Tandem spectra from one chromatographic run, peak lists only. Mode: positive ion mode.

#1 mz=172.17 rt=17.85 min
116.0572; I=390
130.0820; I=999

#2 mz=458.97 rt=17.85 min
259.1730; I=119
304.0926; I=362
305.0296; I=173
313.1857; I=53
331.1853; I=90
332.0721; I=162
395.1769; I=139
397.0267; I=84
399.3090; I=50
412.2040; I=50
413.0485; I=194
414.0544; I=59
415.2123; I=80
422.2443; I=133
423.1749; I=198
440.1143; I=439
441.1161; I=999
441.9348; I=67

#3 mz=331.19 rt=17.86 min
203.0067; I=41
219.0086; I=31
243.2463; I=37
257.0688; I=31
267.0734; I=54
269.2050; I=48
271.0583; I=61
285.0556; I=160
287.0821; I=33
295.1722; I=144
302.0982; I=50
303.1141; I=45
309.1784; I=47
313.1064; I=999
314.0645; I=77

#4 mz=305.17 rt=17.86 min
150.9325; I=46
223.0507; I=47
241.1740; I=70
243.0597; I=31
244.1748; I=32
244.9969; I=79
247.1001; I=47
259.1385; I=147
261.1804; I=59
269.0301; I=131
277.1348; I=37
286.2185; I=73
287.0886; I=999

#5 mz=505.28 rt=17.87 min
271.2549; I=34
377.2845; I=76
397.1358; I=37
442.0721; I=44
445.1203; I=59
458.9957; I=131
460.2598; I=74
461.2432; I=55
461.9613; I=36
469.0670; I=313
469.8228; I=107
487.1103; I=999
488.2766; I=84

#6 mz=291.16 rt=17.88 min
215.1404; I=36
217.0797; I=43
229.1120; I=39
230.9984; I=95
233.0562; I=33
245.1881; I=229
247.0468; I=101
249.1580; I=48
255.0762; I=110
263.0144; I=72
271.9065; I=34
273.1180; I=999

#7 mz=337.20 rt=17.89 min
209.1535; I=31
233.1981; I=35
235.1606; I=34
259.2409; I=36
273.1116; I=61
277.0921; I=92
282.8784; I=32
291.1773; I=119
293.1673; I=37
295.1426; I=31
301.0731; I=177
309.1137; I=56
319.0682; I=999

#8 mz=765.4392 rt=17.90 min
279.0943; I=65
409.6569; I=97
421.3582; I=119
543.1395; I=74
577.0926; I=81
585.2300; I=92
617.0464; I=68
637.2113; I=179
639.5023; I=87
665.4656; I=65
692.8444; I=68
701.6161; I=64
704.7401; I=76
715.7135; I=75
721.4454; I=64
729.4794; I=156
747.0754; I=999
748.0606; I=211

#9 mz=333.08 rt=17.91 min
201.1103; I=34
269.2479; I=42
271.1526; I=74
273.1158; I=59
287.1721; I=179
289.1476; I=48
297.1511; I=141
304.9874; I=106
314.0753; I=70
315.0996; I=999

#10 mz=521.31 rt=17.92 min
223.2108; I=42
243.0247; I=41
319.0328; I=38
349.2114; I=38
359.0931; I=53
367.1016; I=48
383.1291; I=42
393.1761; I=85
456.7540; I=41
459.1156; I=64
467.2616; I=86
475.5574; I=68
476.3715; I=140
477.2050; I=104
485.0880; I=219
486.0416; I=146
503.1173; I=999
504.1175; I=159

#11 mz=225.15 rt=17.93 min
100.0862; I=127
109.0040; I=78
123.0168; I=60
133.0048; I=35
136.9587; I=36
151.1344; I=61
155.0812; I=37
165.1116; I=96
169.1473; I=60
179.0774; I=76
183.0726; I=123
184.0605; I=34
189.0855; I=70
193.1259; I=52
197.1278; I=143
207.0399; I=999
208.1820; I=39
210.0850; I=59

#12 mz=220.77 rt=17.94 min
136.0714; I=84
147.0092; I=51
161.0380; I=178
163.9910; I=46
164.9539; I=86
174.0199; I=59
175.0173; I=296
176.1077; I=47
176.9485; I=89
178.1899; I=109
179.0301; I=376
190.1422; I=46
192.0410; I=117
193.0336; I=194
202.0483; I=524
203.0251; I=999
204.0561; I=179
206.1257; I=86

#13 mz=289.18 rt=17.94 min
185.1728; I=32
211.0511; I=56
215.0650; I=41
225.0113; I=62
227.2022; I=35
228.9728; I=113
231.2879; I=32
233.2223; I=36
243.0915; I=207
245.1884; I=41
247.1284; I=62
248.0191; I=45
253.2050; I=70
256.9791; I=275
261.1440; I=66
271.0168; I=999
272.0464; I=38

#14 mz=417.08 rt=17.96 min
353.1085; I=37
357.1439; I=59
371.1324; I=132
372.2128; I=47
373.2591; I=48
381.2275; I=69
385.0248; I=31
387.0535; I=96
388.1227; I=44
398.0482; I=130
399.1134; I=500
402.0450; I=999
402.9657; I=261
417.0768; I=702

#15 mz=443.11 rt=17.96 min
297.1528; I=70
298.2061; I=94
315.1238; I=119
316.1753; I=107
379.1812; I=58
380.2647; I=37
381.3058; I=44
396.1431; I=47
397.0929; I=196
398.1449; I=62
399.1770; I=92
402.2032; I=39
406.2838; I=56
407.2050; I=163
415.2098; I=66
424.1952; I=270
425.1150; I=999
426.0320; I=61

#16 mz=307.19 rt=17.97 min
233.0355; I=46
245.1249; I=34
247.0386; I=96
249.0579; I=45
261.1715; I=153
263.2549; I=56
271.1159; I=142
279.0781; I=59
289.0734; I=999
290.1681; I=76

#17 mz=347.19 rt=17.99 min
219.0377; I=41
269.1386; I=44
273.0905; I=32
283.0585; I=65
285.2551; I=35
287.0341; I=103
301.1161; I=121
303.1581; I=72
305.2299; I=39
311.1615; I=114
315.1555; I=38
328.2324; I=44
329.0593; I=999

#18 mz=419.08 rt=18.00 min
291.0804; I=41
373.1032; I=101
375.1975; I=31
377.1938; I=30
383.1273; I=74
389.1084; I=63
400.2477; I=128
401.0707; I=448
403.1122; I=105
404.0060; I=999
405.1242; I=202

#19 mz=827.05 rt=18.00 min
391.3203; I=148
501.1610; I=163
517.0021; I=160
526.7293; I=151
626.8215; I=148
721.0960; I=166
745.4380; I=144
747.3872; I=200
761.1282; I=137
764.8387; I=161
781.2862; I=354
782.2105; I=196
783.3934; I=320
790.0366; I=141
791.6258; I=335
808.0989; I=999
808.8538; I=405
809.3940; I=391

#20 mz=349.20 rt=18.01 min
285.1389; I=46
289.2178; I=43
291.1025; I=37
295.1996; I=33
303.0545; I=128
305.1409; I=56
313.0822; I=200
321.0216; I=34
330.1341; I=57
331.1327; I=999
332.1387; I=31

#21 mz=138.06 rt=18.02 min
82.0088; I=56
95.9353; I=999
96.8594; I=582
109.0378; I=37
109.9511; I=508
111.0807; I=55
120.0119; I=196
120.9847; I=129

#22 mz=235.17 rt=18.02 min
107.1268; I=44
109.0311; I=50
118.9841; I=51
122.9521; I=41
133.0499; I=68
147.1223; I=47
159.0537; I=73
160.9976; I=65
163.1440; I=37
175.0889; I=374
177.0307; I=59
179.1632; I=389
189.0314; I=207
191.1116; I=77
193.1194; I=160
207.0565; I=71
217.1026; I=999
218.0173; I=68

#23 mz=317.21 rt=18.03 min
203.1076; I=34
217.0380; I=32
225.1255; I=35
239.2189; I=30
242.9540; I=47
253.3023; I=85
257.1893; I=91
271.0748; I=224
273.1611; I=43
275.0520; I=44
281.0436; I=153
289.2456; I=55
299.1085; I=999

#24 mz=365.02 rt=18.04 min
107.0334; I=49
125.0221; I=276
202.0244; I=64
219.9887; I=162
237.0465; I=67
248.0278; I=188
249.1796; I=61
258.9916; I=44
301.1032; I=49
305.0063; I=115
306.9187; I=179
318.9699; I=155
320.2006; I=55
322.9414; I=152
329.1049; I=197
337.0399; I=56
346.1267; I=354
347.0608; I=999

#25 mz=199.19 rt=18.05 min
69.0302; I=136
80.9798; I=140
83.9012; I=145
96.9486; I=218
98.0223; I=229
99.9885; I=106
107.0716; I=106
122.1200; I=101
123.0497; I=134
129.1499; I=132
138.9207; I=124
153.0561; I=122
157.1315; I=307
157.9437; I=301
163.1494; I=599
171.0185; I=301
180.9838; I=999
182.1382; I=136

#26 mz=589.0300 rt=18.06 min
289.0735; I=54
317.0760; I=79
415.0488; I=96
443.1031; I=84
461.1632; I=131
462.0604; I=74
507.2305; I=103
524.9736; I=84
526.2302; I=64
535.1473; I=95
543.2095; I=175
544.0320; I=70
545.1246; I=162
552.2028; I=103
553.1887; I=330
556.2024; I=55
570.2416; I=566
571.1486; I=999

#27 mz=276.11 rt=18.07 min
137.0113; I=61
188.0952; I=97
202.0401; I=65
213.8832; I=48
215.0443; I=51
216.1916; I=101
218.2175; I=48
220.0146; I=107
229.2199; I=95
230.0948; I=200
232.1489; I=53
234.1801; I=110
239.1618; I=45
240.0525; I=59
248.0503; I=177
257.0911; I=71
258.0660; I=999
259.0977; I=72

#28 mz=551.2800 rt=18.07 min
259.2217; I=55
329.1919; I=54
423.2567; I=90
424.0332; I=45
451.1904; I=45
452.3571; I=52
487.0700; I=85
488.3333; I=82
497.2649; I=81
505.2331; I=103
506.3276; I=43
507.2727; I=110
508.1835; I=47
515.1763; I=487
516.2896; I=93
532.4150; I=182
533.1671; I=999
534.1799; I=179

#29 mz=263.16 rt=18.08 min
177.0311; I=56
184.8533; I=40
189.0558; I=50
191.0474; I=32
193.0392; I=34
199.1381; I=84
201.1162; I=33
203.1623; I=85
205.1421; I=55
207.1197; I=67
217.0826; I=232
219.1753; I=54
221.1433; I=78
227.0229; I=73
231.0756; I=45
235.1451; I=233
245.0217; I=999
246.2340; I=49

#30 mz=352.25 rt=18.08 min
224.0559; I=37
238.1981; I=52
255.0570; I=39
264.1927; I=75
272.1773; I=53
289.0898; I=44
293.0287; I=55
298.0668; I=40
306.1080; I=72
306.9803; I=461
309.0239; I=101
316.0666; I=100
317.1333; I=99
319.9374; I=48
324.1815; I=41
333.3164; I=97
334.1068; I=999
335.0792; I=579

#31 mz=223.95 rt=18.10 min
163.1839; I=79
164.9512; I=576
165.9575; I=91
167.0205; I=133
177.1473; I=313
178.0915; I=122
179.1753; I=131
180.1298; I=187
181.1231; I=290
182.0531; I=199
182.8855; I=284
194.0498; I=87
195.1174; I=249
196.0909; I=100
205.0287; I=999
206.0506; I=777
207.1174; I=228
208.0413; I=105

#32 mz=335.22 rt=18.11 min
188.9510; I=36
233.0861; I=64
271.3064; I=65
273.1095; I=35
275.0927; I=58
289.1278; I=265
299.1801; I=188
307.1879; I=41
317.0753; I=999
318.1681; I=65

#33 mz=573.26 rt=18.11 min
307.0588; I=105
317.2795; I=122
363.3232; I=168
391.1605; I=177
435.2486; I=526
436.2966; I=81
445.1826; I=128
500.8628; I=106
517.1614; I=251
518.9064; I=81
527.1539; I=124
529.1982; I=411
530.2213; I=156
537.2539; I=187
554.4047; I=175
555.2417; I=999
556.1058; I=135
558.1447; I=71

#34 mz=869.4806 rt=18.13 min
258.1382; I=44
384.4281; I=48
400.2122; I=46
504.2942; I=46
606.2637; I=58
631.2457; I=55
636.4400; I=75
637.3092; I=54
646.9847; I=93
656.2499; I=111
658.0737; I=53
665.1209; I=159
674.3989; I=122
824.3722; I=52
833.4490; I=112
842.4507; I=102
851.4681; I=285
852.2922; I=999

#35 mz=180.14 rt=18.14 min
107.0429; I=35
109.9567; I=107
111.9597; I=40
123.9898; I=999
133.9549; I=55
135.0243; I=46
136.0663; I=39
136.9925; I=232
138.0793; I=207
145.1382; I=63
152.0635; I=101
161.9369; I=311
163.0296; I=98

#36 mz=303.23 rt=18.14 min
146.9121; I=37
165.1691; I=107
177.1297; I=39
205.1179; I=36
215.1006; I=40
229.1662; I=54
239.1874; I=54
240.9419; I=39
243.1461; I=113
247.0165; I=32
257.1040; I=157
258.0989; I=35
259.1407; I=61
261.0771; I=57
267.0970; I=82
275.2863; I=44
285.0974; I=999
286.1454; I=64

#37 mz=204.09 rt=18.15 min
125.8799; I=632
138.0096; I=112
144.0117; I=61
148.1073; I=31
158.0726; I=32
161.9857; I=76
167.9086; I=439
176.1294; I=117
185.9560; I=999
187.0783; I=60
189.1807; I=41

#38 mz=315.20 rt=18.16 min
173.1049; I=47
198.9386; I=34
215.2344; I=43
229.1841; I=57
233.1153; I=31
235.1704; I=30
237.1432; I=35
241.0362; I=114
250.9960; I=97
255.0616; I=89
257.0378; I=36
259.0999; I=35
269.1826; I=130
271.2078; I=61
273.1014; I=57
279.2124; I=135
287.0719; I=77
297.0565; I=999

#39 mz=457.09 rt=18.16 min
275.2300; I=43
283.0439; I=47
293.1575; I=87
311.2638; I=102
329.1396; I=212
393.1214; I=87
394.0493; I=48
394.9810; I=43
397.2271; I=33
411.0471; I=133
413.2723; I=89
415.2744; I=33
420.1659; I=91
421.1097; I=240
429.0691; I=35
438.2111; I=301
439.0466; I=999
440.2014; I=41

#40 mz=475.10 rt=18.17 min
329.1017; I=65
347.2160; I=117
357.1737; I=41
410.4799; I=61
411.2562; I=58
414.2657; I=48
415.1858; I=43
421.3353; I=85
428.1773; I=46
429.1228; I=149
430.0829; I=50
431.2922; I=101
438.2685; I=101
439.0467; I=258
443.0665; I=43
456.2240; I=412
457.1865; I=999
458.0811; I=52

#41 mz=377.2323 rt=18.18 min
299.2415; I=39
313.0842; I=49
315.1896; I=37
331.0776; I=101
332.0263; I=40
333.0649; I=33
341.1992; I=158
349.0502; I=37
358.1747; I=120
359.1559; I=999
360.1159; I=47

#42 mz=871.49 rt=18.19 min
400.2379; I=235
451.2383; I=251
456.1137; I=176
587.5418; I=113
631.9352; I=143
649.0362; I=113
655.1309; I=162
657.3468; I=156
737.6949; I=281
752.8293; I=146
818.2893; I=336
826.7803; I=151
827.5649; I=139
836.3841; I=117
843.4243; I=261
852.8143; I=436
853.5192; I=999
854.3286; I=274

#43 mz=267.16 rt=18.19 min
133.0473; I=36
181.2187; I=30
207.1014; I=78
210.9771; I=40
221.1486; I=108
223.1794; I=46
225.1672; I=77
231.2110; I=139
235.0815; I=51
239.2515; I=121
249.0108; I=999
250.1355; I=62

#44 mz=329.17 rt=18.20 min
251.0781; I=50
255.1712; I=32
265.2310; I=30
269.0419; I=73
283.0954; I=164
285.1650; I=42
293.1808; I=128
297.0970; I=193
301.0105; I=57
311.0974; I=999
311.9731; I=41
329.1719; I=87

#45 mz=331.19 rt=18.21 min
219.1201; I=34
257.2242; I=32
267.1628; I=59
271.2559; I=61
275.1432; I=39
285.0985; I=162
287.1389; I=55
295.1239; I=117
299.0506; I=38
303.1046; I=44
313.1042; I=999

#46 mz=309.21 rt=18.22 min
245.0396; I=68
248.9348; I=128
255.1379; I=45
263.1346; I=188
265.1807; I=47
267.0644; I=50
273.1727; I=166
281.1115; I=57
290.3413; I=31
291.0888; I=999
292.0195; I=68

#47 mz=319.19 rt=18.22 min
231.1412; I=33
241.1623; I=38
255.2048; I=57
258.9886; I=76
261.0763; I=43
263.1490; I=34
273.2213; I=132
275.1681; I=34
277.0080; I=43
283.1183; I=170
291.0043; I=63
301.1833; I=999
302.2056; I=35

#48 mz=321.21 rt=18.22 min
243.0367; I=33
247.0743; I=46
257.0420; I=60
261.1786; I=45
275.0239; I=145
285.2565; I=161
293.1205; I=30
303.0841; I=999
304.0522; I=52

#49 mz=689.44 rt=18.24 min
385.0760; I=73
402.0758; I=75
525.1673; I=59
545.8255; I=85
561.2205; I=80
625.9826; I=60
626.7363; I=92
629.2760; I=95
643.1927; I=87
645.3207; I=157
651.4462; I=65
653.0679; I=323
653.7036; I=112
654.4025; I=58
660.8347; I=109
671.1723; I=999
672.1810; I=135
673.6074; I=107

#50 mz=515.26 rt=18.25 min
356.8829; I=44
369.1592; I=61
387.2586; I=127
415.3011; I=50
433.4296; I=97
451.3825; I=94
452.2399; I=43
453.3592; I=123
457.2726; I=67
461.1371; I=80
469.2156; I=127
470.1168; I=68
471.0217; I=116
474.0352; I=56
479.2559; I=230
496.3023; I=66
497.1767; I=999
498.1886; I=77

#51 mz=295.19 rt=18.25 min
221.1260; I=36
225.1567; I=34
235.0134; I=86
249.0220; I=253
251.1746; I=40
253.0508; I=30
253.7622; I=38
259.0017; I=107
263.0641; I=48
267.3037; I=55
277.0550; I=999
278.1529; I=82

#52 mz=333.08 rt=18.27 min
149.0890; I=32
233.0923; I=36
241.1453; I=48
249.1482; I=41
251.1746; I=37
269.1431; I=70
271.1836; I=115
273.1349; I=85
279.2969; I=43
287.1570; I=187
288.0685; I=35
289.2845; I=82
297.0645; I=161
301.1137; I=32
305.2110; I=32
314.1794; I=134
315.1251; I=999
316.0994; I=34

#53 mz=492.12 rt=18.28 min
337.1759; I=195
338.1025; I=99
346.1863; I=133
364.2880; I=107
393.2806; I=89
401.2590; I=96
408.7614; I=93
429.2467; I=289
432.0108; I=88
446.2461; I=109
447.2035; I=225
448.2889; I=131
455.3078; I=103
456.0792; I=216
457.0594; I=267
473.3429; I=525
474.2333; I=999
474.9505; I=283

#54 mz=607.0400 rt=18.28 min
316.9727; I=102
408.8047; I=68
461.2221; I=98
480.3043; I=102
518.0593; I=79
526.3104; I=109
543.0417; I=116
545.1663; I=73
553.1635; I=137
561.2194; I=351
562.1877; I=89
570.4519; I=134
571.2008; I=321
571.8321; I=74
573.7673; I=73
588.1433; I=480
588.6456; I=292
589.1776; I=999

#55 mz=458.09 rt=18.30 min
275.0952; I=77
284.2718; I=65
293.0982; I=96
294.2134; I=114
310.9391; I=142
312.0913; I=175
314.9738; I=172
329.0825; I=162
330.2023; I=373
411.0992; I=86
412.0809; I=118
413.2053; I=137
414.1054; I=84
421.1073; I=208
422.3101; I=123
438.9877; I=999
440.1506; I=635
441.0967; I=130

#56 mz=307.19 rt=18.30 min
233.0975; I=30
243.1580; I=34
247.1086; I=74
249.0670; I=44
261.1481; I=131
265.2172; I=43
271.0972; I=154
275.1290; I=43
279.1703; I=39
280.2098; I=41
289.1210; I=999
289.8942; I=117

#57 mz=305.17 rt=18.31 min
163.0414; I=225
175.1752; I=34
213.1054; I=36
217.2051; I=37
231.0620; I=40
241.2010; I=35
245.0715; I=72
247.1436; I=32
249.0922; I=41
259.0345; I=200
261.1264; I=48
263.0887; I=32
269.1484; I=102
277.1443; I=53
286.2120; I=49
287.0824; I=999
288.1276; I=45

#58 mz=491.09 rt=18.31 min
327.1377; I=80
337.1459; I=197
345.0942; I=85
363.2846; I=107
364.2160; I=59
398.1300; I=78
427.0719; I=179
428.2118; I=40
430.9659; I=83
445.1566; I=201
446.2216; I=41
446.9820; I=55
454.0780; I=75
455.2390; I=164
462.4937; I=40
472.2137; I=341
473.0441; I=999
474.0239; I=80

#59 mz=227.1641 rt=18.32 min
139.0843; I=32
153.0891; I=165
154.1892; I=41
158.8234; I=36
167.0525; I=243
167.9799; I=80
169.0950; I=31
170.9444; I=66
181.0537; I=62
185.1157; I=172
190.7871; I=56
195.2047; I=62
198.9665; I=174
209.0157; I=999
209.9915; I=44
211.9506; I=57
217.9848; I=40

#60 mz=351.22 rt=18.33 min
237.1123; I=41
277.1762; I=51
287.1093; I=91
289.1728; I=32
291.1604; I=67
297.1509; I=51
305.1190; I=144
305.8287; I=35
307.2747; I=34
315.1028; I=145
318.9940; I=50
323.1429; I=53
332.3881; I=36
333.1264; I=999
333.9988; I=94

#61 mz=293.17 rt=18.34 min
205.0390; I=38
219.0760; I=154
220.1036; I=51
220.9499; I=45
229.1757; I=37
233.0927; I=55
235.0519; I=33
236.9602; I=32
247.1657; I=185
249.2585; I=34
251.2235; I=69
257.1640; I=139
265.1008; I=97
275.1118; I=999
276.2911; I=35

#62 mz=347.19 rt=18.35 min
163.0816; I=45
265.2354; I=65
269.1143; I=41
283.2626; I=89
285.1918; I=32
287.0078; I=79
301.1028; I=165
303.0909; I=66
311.1266; I=139
315.1395; I=34
319.0898; I=49
328.2787; I=38
329.1246; I=999

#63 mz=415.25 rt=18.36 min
215.2553; I=39
287.1518; I=99
299.1859; I=33
327.1463; I=40
341.2771; I=39
351.0539; I=45
353.2486; I=38
355.0908; I=67
359.1182; I=50
369.1752; I=105
370.0608; I=44
371.2732; I=111
372.0145; I=39
378.7758; I=63
379.3326; I=154
387.3004; I=63
397.1414; I=999
398.0978; I=139

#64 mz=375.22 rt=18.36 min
247.0676; I=55
297.0591; I=33
301.1821; I=34
311.1886; I=52
313.2442; I=41
315.1475; I=82
328.3860; I=38
329.1479; I=165
330.1364; I=70
331.1273; I=94
333.0516; I=41
339.1256; I=179
342.9920; I=48
347.2136; I=34
356.2183; I=164
357.1067; I=999
358.0975; I=56

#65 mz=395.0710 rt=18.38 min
123.0080; I=64
141.0607; I=40
150.9737; I=172
161.0967; I=44
167.0691; I=53
169.0404; I=419
179.0527; I=47
189.2320; I=47
193.0939; I=53
197.1009; I=49
217.1071; I=46
235.1574; I=295
253.1000; I=231
267.1141; I=999
349.1446; I=41
359.0870; I=40
376.2205; I=59
377.1424; I=135

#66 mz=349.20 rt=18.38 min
257.1658; I=42
275.1520; I=34
277.1909; I=31
285.1812; I=37
289.2107; I=49
303.1275; I=122
304.1376; I=39
305.2521; I=45
313.1070; I=163
331.0614; I=999
332.1239; I=33

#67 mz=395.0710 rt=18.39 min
136.1556; I=76
152.0755; I=77
168.9879; I=199
170.0720; I=254
192.9764; I=57
198.2366; I=77
236.0199; I=258
254.1093; I=260
268.1563; I=999
292.1914; I=69
315.1672; I=65
332.9360; I=58
336.2050; I=121
350.2316; I=68
351.1517; I=221
377.1534; I=358
378.0941; I=477
379.0536; I=170

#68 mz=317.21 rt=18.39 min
175.1782; I=36
189.2130; I=30
201.0649; I=40
219.1196; I=45
232.8728; I=48
239.1523; I=35
243.1473; I=64
253.1659; I=41
257.0543; I=92
259.0777; I=39
263.2518; I=37
271.0912; I=254
273.1165; I=43
281.2105; I=120
285.0211; I=35
289.2571; I=42
299.1317; I=999
300.1281; I=40

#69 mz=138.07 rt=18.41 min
81.9768; I=74
94.0942; I=78
96.0240; I=999
110.0283; I=441
110.8759; I=109
119.9121; I=279
120.9481; I=107

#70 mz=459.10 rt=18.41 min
313.1195; I=60
314.2141; I=38
316.0573; I=33
331.1725; I=116
332.0276; I=69
343.3114; I=48
357.0641; I=31
381.3175; I=30
395.1914; I=118
412.0817; I=64
413.1284; I=137
414.2434; I=56
422.2146; I=59
423.0211; I=219
439.5237; I=30
440.1102; I=284
441.1408; I=999
442.1555; I=42

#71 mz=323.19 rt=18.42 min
213.1239; I=48
239.1949; I=50
244.8885; I=44
249.1174; I=85
259.1455; I=30
263.0512; I=113
277.0468; I=170
278.2322; I=64
279.3009; I=40
281.1068; I=78
287.2241; I=145
290.9780; I=97
295.2335; I=87
305.1191; I=999
306.0551; I=78

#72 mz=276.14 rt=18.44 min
180.0406; I=158
186.1895; I=38
189.2378; I=39
201.0707; I=44
204.1915; I=37
216.0662; I=83
228.2222; I=67
230.1798; I=192
231.0573; I=74
232.2550; I=61
234.2791; I=74
240.0693; I=42
244.1375; I=45
247.2166; I=68
248.1953; I=277
258.0342; I=999
259.1819; I=174
261.1572; I=40

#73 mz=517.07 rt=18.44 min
262.9932; I=34
379.2894; I=46
389.1982; I=75
429.4850; I=31
435.0431; I=32
443.1637; I=39
453.1753; I=97
457.2347; I=44
464.2562; I=42
470.4812; I=51
471.2090; I=142
472.2310; I=95
473.3495; I=68
480.1336; I=44
481.2196; I=228
489.2268; I=52
498.2567; I=426
499.0285; I=999

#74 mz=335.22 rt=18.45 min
205.1424; I=32
207.1851; I=42
261.2173; I=35
271.0808; I=101
275.0214; I=98
289.0266; I=171
299.1428; I=267
307.0216; I=44
317.1217; I=999
318.0399; I=80

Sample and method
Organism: Ircinia campana
Instrument: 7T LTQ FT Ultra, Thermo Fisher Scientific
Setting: near-shore hard bottom reef
Treatment: inhalant reef water
Material: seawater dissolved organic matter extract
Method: reverse phase LC, positive ESI, FT-ICR
Title: MetaboLights MTBLS281 - GNPS Sponge exhalent seawater contains a unique chemical profile of dissolved organic matter
